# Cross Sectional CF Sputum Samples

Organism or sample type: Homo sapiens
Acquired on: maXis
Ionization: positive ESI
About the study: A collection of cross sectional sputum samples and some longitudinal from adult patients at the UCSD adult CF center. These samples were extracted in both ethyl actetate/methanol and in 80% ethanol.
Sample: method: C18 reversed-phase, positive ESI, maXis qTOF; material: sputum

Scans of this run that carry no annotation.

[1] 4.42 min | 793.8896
strong (>30%): 279.1281
medium (5-30%): 229.1445 280.1263 350.1594 187.0972 215.1258 573.2538 72.0590 372.1877 739.1318 86.0773 354.0289 591.3090 785.8563 687.3876 201.1122 290.1045 631.2321 242.1089 460.1780 518.2489 308.0800 511.9865 272.1835 400.0785 472.2737 547.2587 352.1724 481.2500 733.1906 780.3489 226.1503 564.4588 663.3351 413.2229 686.3528

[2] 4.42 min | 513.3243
strong (>30%): 241.1469 112.0964 269.1427
medium (5-30%): 128.0557 170.0505 271.1055 159.0794 200.1263 120.0668 242.1508 225.1838 116.0527 327.7357 81.0103 182.0447 97.0086 129.0709 167.1095 466.2648 129.0878 348.1622 99.0579 230.1436 252.9616 259.1136 354.2384 457.1660 153.0961 204.1160 86.0788 119.8390 239.0709 110.0518 160.0965 171.0984 185.0949

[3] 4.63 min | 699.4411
strong (>30%): 699.4404 534.3633
medium (5-30%): 586.3621 211.1340 120.0633 587.3576 473.3098 489.3046 333.0861 183.1345 308.2162 229.1476 243.1361 412.1971 129.0935 133.0884 84.0613 545.0519 451.7056 618.2540 102.0545 215.1276 622.9933 697.3908 159.0919 253.1830 423.1623 187.0953 214.1083 490.3083 388.7049 399.2280 423.3750 535.3696 562.7787 86.0804

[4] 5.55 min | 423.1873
strong (>30%): 190.0386 172.0263
medium (5-30%): 150.0835 155.1917 317.1589 192.0432 145.0337 146.8248 173.0299 173.0650 236.9890 317.9949 144.0293 362.2831 155.0827 151.0978 219.0644 367.1308 178.0725 349.1118 212.0942 166.9142 180.9787 323.1774 289.0085 350.1049 379.1772 196.0847 129.0845 387.1619 183.0439 103.0390 304.1081 151.0603 345.1604 184.0998

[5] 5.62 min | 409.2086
strong (>30%): 190.0396 172.0269 191.0411 335.1314
medium (5-30%): 353.1422 173.0321 251.0587 164.0979 192.0470 113.9241 138.9639 144.0317 354.1487 151.1809 205.0317 225.2126 407.2438 234.0662 79.9828 281.0810 122.0451 223.0518 112.8718 163.1091 339.0824 134.9966 263.0712 139.0928 165.0930 80.0290 148.0560 176.1016 212.9057 213.0798 264.0846 335.1725

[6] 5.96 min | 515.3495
strong (>30%): 269.1641
medium (5-30%): 270.1710 197.8621 210.0493 160.0840 205.0715 167.0144 225.1559 262.0886 390.2075 498.2750 366.9178 403.8809 89.0404 154.0643 196.9180 141.0552 164.9934 280.0653 338.0436 281.1709 306.1743 385.3338 389.2146 231.1131 365.1265 272.1606 231.9057 256.0570 473.2982 411.0880 216.0939 227.1380 369.2711 292.9285 340.2732

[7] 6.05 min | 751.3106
strong (>30%): 437.1891
medium (5-30%): 438.1918 120.0647 749.5021 571.3380 185.1221 308.1537 299.1265 501.0394 227.7588 373.1936 441.0174 538.8882 593.3658 113.1192 133.0839 528.0067 566.3455 203.0412 319.1342 103.0351 332.0508 437.3471 186.1097 624.7914 213.1541 218.1887 226.8237 136.0615 409.1801 660.3237 195.0702 211.0159 104.0913 225.0934 436.4662

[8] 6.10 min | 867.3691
strong (>30%): 453.1631
medium (5-30%): 454.1655 437.1915 455.1790 365.8069 186.0634 173.0441 243.1278 292.0990 562.1755 644.4059 337.1159 452.2848 536.3343 300.8755 227.1620 322.2062 110.0590 458.2995 726.2236 263.0583 654.3855 750.0569 864.6237 197.1329 212.1175 292.9422 433.2449 148.0512 214.1113 235.0192 536.9283 229.1680 356.1569 456.1612 533.1532

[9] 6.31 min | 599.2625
strong (>30%): 311.1183 337.2651
medium (5-30%): 142.9253 313.1169 599.2610 312.1205 154.9960 161.0437 86.0808 338.2675 132.0742 167.0812 232.1811 91.0327 352.1424 212.9230 330.3500 341.1390 521.8482 261.0275 419.2699 169.1278 317.0526 439.9820 495.0407 263.8810 278.8422 302.1248 329.1222 375.1273 596.3371 597.4493 314.1496 348.2919 364.0901 501.0565

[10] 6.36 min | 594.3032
strong (>30%): 311.1196 337.2690
medium (5-30%): 312.1232 98.9649 184.0640 95.0679 154.9994 209.2203 207.9971 109.0103 313.1160 282.0716 263.2274 134.0120 142.9283 144.9230 177.0870 97.0438 291.1347 104.0891 122.9363 151.0953 58.0867 173.0806 314.9535 511.3479 231.1131 190.1560 93.0471 120.0715 311.1702 136.0589 534.2458 120.9428 337.0938 105.0488

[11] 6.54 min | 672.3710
strong (>30%): 339.2830 162.0651 341.2896 340.2856
medium (5-30%): 163.0698 265.2390 247.0524 98.0454 475.2771 546.2642 332.8553 104.0922 98.9669 144.0547 123.1260 317.1130 322.1420 360.0957 203.0383 80.9531 229.0396 337.9524 206.0407 263.1035 210.0782 233.0121 384.0901 313.2203 180.7996 199.1562 339.3388 355.2009 386.0836 303.1176 487.1688 311.1199

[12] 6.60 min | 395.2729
strong (>30%): 395.2707
medium (5-30%): 377.2749 119.0284 117.0627 234.1330 385.8957 156.9251 165.0444 141.0551 380.3121 261.0821 149.1150 337.2069 366.7615 208.1289 103.9512 393.2131 281.1707
weak (<5%): 301.0890 209.9253 382.0198 213.1232 332.3293 337.1083 115.0835 202.8681 94.9399 125.9882 379.3087 373.9961

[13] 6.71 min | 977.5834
strong (>30%): 454.2881 339.2844
medium (5-30%): 313.2662 476.2678 455.2916 436.2729 498.2578 526.2983 973.5146 974.5181 172.0542 362.9226 855.4351 433.2343 476.3474 588.4600 727.3430 280.8708 739.3800 821.3330 393.2283 568.2555 326.8076 272.0915 382.3346 814.3008 643.2754 546.2729 524.3027 757.1066 450.1940 503.1321 524.2610 282.2700 569.2604 415.4077

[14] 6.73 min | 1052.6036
strong (>30%): 454.2892 313.2703 455.2922
medium (5-30%): 518.3137 436.2807 456.2946 314.2802 519.3250 526.2990 108.9148 87.1035 302.1490 339.2774 845.8228 293.1020 591.5071 129.0393 549.2834 128.0677 476.2806 555.2350 818.4987 999.5717 482.3146 184.0593 344.1381 426.2553 437.2189 476.3303 530.2742 183.1057 438.2907 512.2114 266.9221 787.6180 874.3241

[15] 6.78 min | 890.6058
strong (>30%): 518.3181
medium (5-30%): 104.0906 519.3247 459.2487 496.3332 520.3264 497.3395 120.0653 339.2919 677.3752 670.2645 266.1917 624.3034 340.2784 439.9693 498.3500 213.1144 460.2493 519.3846 547.2396 759.1865 822.5981 433.1285 562.1748 164.0218 524.2894 592.1306
weak (<5%): 146.9741 136.0565 343.2018 478.3148 182.0982 760.6661 379.1770 459.3082 745.2618

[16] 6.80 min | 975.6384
strong (>30%): 496.3380 518.3193 497.3388
medium (5-30%): 454.2898 519.3162 184.0574 455.3009 520.3442 102.0363 524.2576 173.0805 544.3370 104.0871 496.1248 343.1576 458.1203 497.3919 410.2658 340.1849 284.1889 354.7210 832.5773 337.1447 496.2753 703.2013 590.3132 168.0569 436.2770 204.0790 441.2295 561.2278 454.3370 597.3130 875.0586 230.0835 498.6642

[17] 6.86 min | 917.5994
strong (>30%): 480.3064 438.2943 339.2852 481.3096
medium (5-30%): 462.2935 340.2851 439.2953 440.3041 482.3094 463.3009 420.2845 419.2505 502.2853 308.2863
weak (<5%): 216.0532 482.2595 421.2821 124.0004 154.9983 397.2635 266.2779 518.3201 460.2775 483.2689 142.0112 309.2827 441.3095 285.2854 428.2071 459.2318 503.2811 523.3434 528.7829 104.0909 341.2917 520.3236

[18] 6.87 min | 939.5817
strong (>30%): 502.2886 503.2914
medium (5-30%): 460.2766 459.2396 439.2972 438.2917 504.2923 461.2780 544.3350 339.2822 497.3297 417.2341 504.3443 441.2228 462.2857 154.9985 615.4670 510.2876
weak (<5%): 502.3673 104.0923 585.1713 377.6806 461.3771 215.1363 422.9782 438.3657 318.9386 460.3376 318.0197 496.3300 861.8547 123.1039 545.3434 129.0890 157.1145 172.0699

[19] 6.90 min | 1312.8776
strong (>30%): 438.2947
medium (5-30%): 439.2979 875.5869 876.5858 440.3024
weak (<5%): 877.5984 480.3098 395.2585 438.8131 661.5269 252.1843

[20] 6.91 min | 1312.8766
strong (>30%): 438.2946
medium (5-30%): 439.2984 875.5891 440.3030 876.5944 438.3542
weak (<5%): 877.5945 522.3495 460.2737 876.7058 327.8434 383.7468 420.2828 142.0130 482.3478 504.3334 870.5482 250.2495 354.1671 435.7140 1225.4506 247.0927 286.1158 324.1571 349.9410 546.2635 786.5803 77.0929 281.0840 483.3658 104.0911 346.1507 458.2650 878.5314 1020.4824 527.2706

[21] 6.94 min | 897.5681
strong (>30%): 460.2780 504.3358 502.3238 417.2347 461.2790
medium (5-30%): 544.3366 443.2498 462.2784 104.0900 134.9896 146.9645 704.3088 284.2880 485.2636 508.2641 438.2938 445.2616 756.5324 86.0785 341.1316 421.7606 153.9754 266.2858 226.1412 338.0397 544.4252 502.3833 544.2583 326.1108 443.2906 453.2361 895.5650 399.2148 652.4183 750.0834 666.4205

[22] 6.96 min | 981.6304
strong (>30%): 502.3196 544.3361 480.3471 545.3327 503.3258
medium (5-30%): 502.2847 504.3318 446.2758 505.3434 522.3519 546.2805 507.2877 546.3447 482.2708 978.6465 510.2964 574.2983 104.0900 541.2990 377.1553 104.0465 105.0936 445.2768 444.2475 443.2536 507.4623 230.1000 529.2537 274.0330 460.2717 514.2333 104.1073 214.1082 300.1584 282.2452 489.3162

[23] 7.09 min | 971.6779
strong (>30%): 508.3700 509.3772 464.3113
medium (5-30%): 508.2754 506.3561 104.0885 509.2776 365.2971 507.3596 486.2956 510.3741 448.3062 506.4192 120.0675 609.2607 372.1606 510.3558 265.2648 507.2753 465.3166 105.0895 530.3629 628.5967 502.3609 953.7694 521.4952 532.3404 281.2773 198.0661 215.1362 510.2780 370.6894 391.2759 677.4787 505.2433 432.1901

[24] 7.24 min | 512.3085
strong (>30%): 469.2670 339.2840 176.9805 470.2661
medium (5-30%): 451.2565 145.9875 512.3015 340.2842 452.2517 184.0624 389.2975 353.2959 77.0213 213.9452 469.4651 238.0581 150.1168 108.0677 166.0112 194.9911 212.0911 121.0805 111.1043 471.2543 190.0380 338.6649 140.0462 390.3131 473.0599 165.1516 254.9002 107.0738 455.2613 489.2318 330.3245 470.1588

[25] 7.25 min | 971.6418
strong (>30%): 341.2996 490.3240 491.3301 482.3200
medium (5-30%): 342.2971 216.0528 343.3064 483.3182 504.2964 464.3072 171.1348 610.5964 310.3050 340.2875 275.2628 491.4158 418.3137 274.9749 670.3519 455.2314 336.3531 515.2524 264.2671 483.3713 492.3278 649.4055 630.6174 152.1062 512.3775 647.5072 421.2870 365.1907 629.6226 389.2652 628.5961 836.4937

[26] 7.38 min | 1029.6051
strong (>30%): 504.3026 548.2920
medium (5-30%): 549.2921 505.2996 526.2877 342.3151 482.3185 871.5287 461.2681 614.4490 205.0744 552.3030 461.3857 363.2335 384.1406 473.6659 717.3312 709.4307 450.2197 509.3272 590.4731 756.5579 546.3449 903.4714 488.2969 544.2772 544.3262 859.4056 100.9987 421.2752 503.7124 527.2872 119.0329 367.3064 467.3703 592.2617

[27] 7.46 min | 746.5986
strong (>30%): 184.0616
medium (5-30%): 746.6007 185.0630 744.5814 195.0950 86.0806 370.2766 117.0413 546.3471 104.0892 600.1934 204.0764 345.2455 401.3004 605.5452 605.5868 444.2226 124.9896 339.2715 419.2011 431.2363 452.2848 742.5518 50.0117 465.2369 553.2932 606.5510 102.0385 443.1906 461.3304
weak (<5%): 468.5444 215.1336 341.2972 407.1837 445.3140 449.2344

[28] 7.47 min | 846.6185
strong (>30%): 546.3513
medium (5-30%): 547.3564 487.2778 104.0887 184.0602 548.2903 553.3050 548.3657 503.2606 54.9519 347.2430
weak (<5%): 513.7380 807.9934 337.2875 549.2935 538.3341 44.9286 386.2554 343.1506 366.1415 323.2598 264.1428 504.2373 667.2887 185.0641 461.2477 300.9030 389.8346 513.0938 545.4003 363.2411 443.2701 315.9882 463.2409 485.9365 530.3385

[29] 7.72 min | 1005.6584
strong (>30%): 514.3254 492.3435
medium (5-30%): 493.3438 515.3297 471.2831 510.2932 510.3934 137.0347 118.0695 516.3253 204.0820 174.0104 339.3313 453.2828 538.3069 409.2037 536.3048 104.0879 471.3626 150.0195 473.2895 367.1387 380.2347 658.3526 385.6616 662.5980 684.4927 274.0759 338.3360 159.0844 320.2286 494.3331 514.4363 782.5606 154.9960 448.3108

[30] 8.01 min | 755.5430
strong (>30%): 401.2624 377.2624 402.2650
medium (5-30%): 184.0615 361.2714 339.2797 573.4748 146.9699 379.2728
weak (<5%): 697.5317 348.2800 357.0090 697.4796 339.8443 392.2955 378.2648 197.0660 467.3346 299.0334 574.4899 397.2235 402.1589 189.1076 203.1692 264.2592 292.0937 145.0883 347.2029 221.0995 663.2535 169.1745 386.0288 401.3262 427.2658 382.2883 399.2639

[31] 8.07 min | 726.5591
strong (>30%): 401.2612 348.2789 402.2623 337.2697
medium (5-30%): 339.2823 403.2728 349.2808 120.0633 587.5413 311.2460 464.3110 412.0801 404.2817 348.3314 307.2258 347.2577 392.2718 671.4029 159.0794 710.2939 224.0832 321.1757 402.8149 395.2738 417.2495 176.0251 342.0393 427.2790 393.2961 697.4709 95.0640 338.2080 184.0684 200.0999 204.1331 399.2241

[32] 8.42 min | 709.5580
strong (>30%): 353.2619 379.2771
medium (5-30%): 354.2643 380.2814 184.0631
weak (<5%): 355.2650 349.2079 381.2826 350.2744 350.2074 351.2171 185.0665 382.2827 564.3514 349.2716 353.9129

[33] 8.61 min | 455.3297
strong (>30%): 455.3307
medium (5-30%): 90.0507 265.1030 149.0866 194.8477 310.2539 144.0936 137.0765 185.1477 272.2357 95.0678 356.2052 399.2158 341.2930 338.1017 289.1569 189.0992 143.0669 309.1310 266.1106 139.0481 248.1156 264.2523 188.1190 381.2779 226.1591 412.3501 413.2549 264.1490 126.9989 327.1131 389.3044

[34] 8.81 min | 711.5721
strong (>30%): 395.2727 339.2802
medium (5-30%): 396.2768 340.2847 399.2259 397.2754 337.0993 184.0632
weak (<5%): 392.3135 339.3534 397.2396 251.1343 349.2129 210.1041 378.9529 117.0585 333.1927 341.2820 379.2355 223.1142 268.0179 326.0393 355.0622 186.0661 191.2213 399.2853 540.2500 81.9887 201.1391 329.3321 355.2120 381.2551 395.3235 409.2401 95.0660 185.0668

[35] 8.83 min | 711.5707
strong (>30%): 395.2723 339.2826 396.2787
medium (5-30%): 184.0598 392.3032 118.0760 340.2878 244.1797 337.0996 339.1483 392.3636 168.0308 184.0863 205.1114 392.2009 244.9258 708.5149 229.1618 236.0809 277.2081 377.3214 311.2845 527.4034 107.0327 300.2928 247.1898 164.1034 696.4810 201.1362 203.0070 223.2537 259.9848 693.4205 136.0589 351.2962 394.3288

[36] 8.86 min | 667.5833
strong (>30%): 351.2821 352.2865
medium (5-30%): 339.2823 351.2246 340.2853 353.2915 337.0992 352.2276 338.1039 349.2638
weak (<5%): 123.0178 244.1082 350.2127 279.2242 226.9473 86.0767 535.2986 207.8165 264.2545 168.0256 339.1056 361.2621 619.4060 649.5327 132.0845 184.0593 207.7735 291.7354 467.2595 286.1294 408.3074 615.6368 121.0849 175.0636 453.3082 496.2844

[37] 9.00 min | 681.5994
strong (>30%): 365.2963 339.2802
medium (5-30%): 366.3023 340.2822 337.1017 363.2764 184.0635
weak (<5%): 338.1006 399.2340 367.3051 378.2388 159.0818 368.3066 364.2854 343.1946 377.2413 364.6973 421.2751 365.4037 155.1669 146.9694 217.0314 152.9608 338.1446 105.0957 227.8306 230.7445 185.0710 679.3394 223.0873 257.0632 175.0215 401.2268 409.1675 187.1387 189.0337

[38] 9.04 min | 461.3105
strong (>30%): 461.3097
medium (5-30%): 179.0527 193.0316 392.1850 402.2245
weak (<5%): 118.0699 251.8498 105.0508 158.9891 367.0776 167.1531 378.2061 124.1029 98.9649 212.1405 273.6975 445.3817 329.1479 153.0690 96.0747 146.9742 391.3509 243.0532 359.0211 253.9173 316.2743 417.2656 135.0982 421.2424 213.1145 341.4108 187.1306 409.1835 273.2109 292.2993 319.1267

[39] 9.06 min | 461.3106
strong (>30%): 461.3114
medium (5-30%): 212.0913
weak (<5%): 118.0731 173.1146 280.1518 459.3119 327.2571 458.2695 125.0794 164.0601 213.0913 225.0395 297.1490 237.1053 326.2007 181.0696 349.2758 292.2279 336.1310 226.0337 268.1122 340.7279 374.0924 433.1660 441.3381 458.3247 101.0426 351.3260 138.1214 378.1675 175.1136 356.2167 420.2393

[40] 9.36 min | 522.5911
strong (>30%): 522.5920
medium (5-30%): 504.3860 383.3176 128.0519 98.9649 152.0597 134.9850 111.1002 493.9178 164.1389 282.2652 164.0625 337.0974 351.3669 479.3764 311.1652 246.0782 137.1115 184.0646 327.2283 465.2292 200.0942 381.3712 394.2940 242.1088 154.9886 382.3696 520.5366 462.2228 350.3774 254.9288 262.2509 426.3578 507.3817 252.8635 270.3012
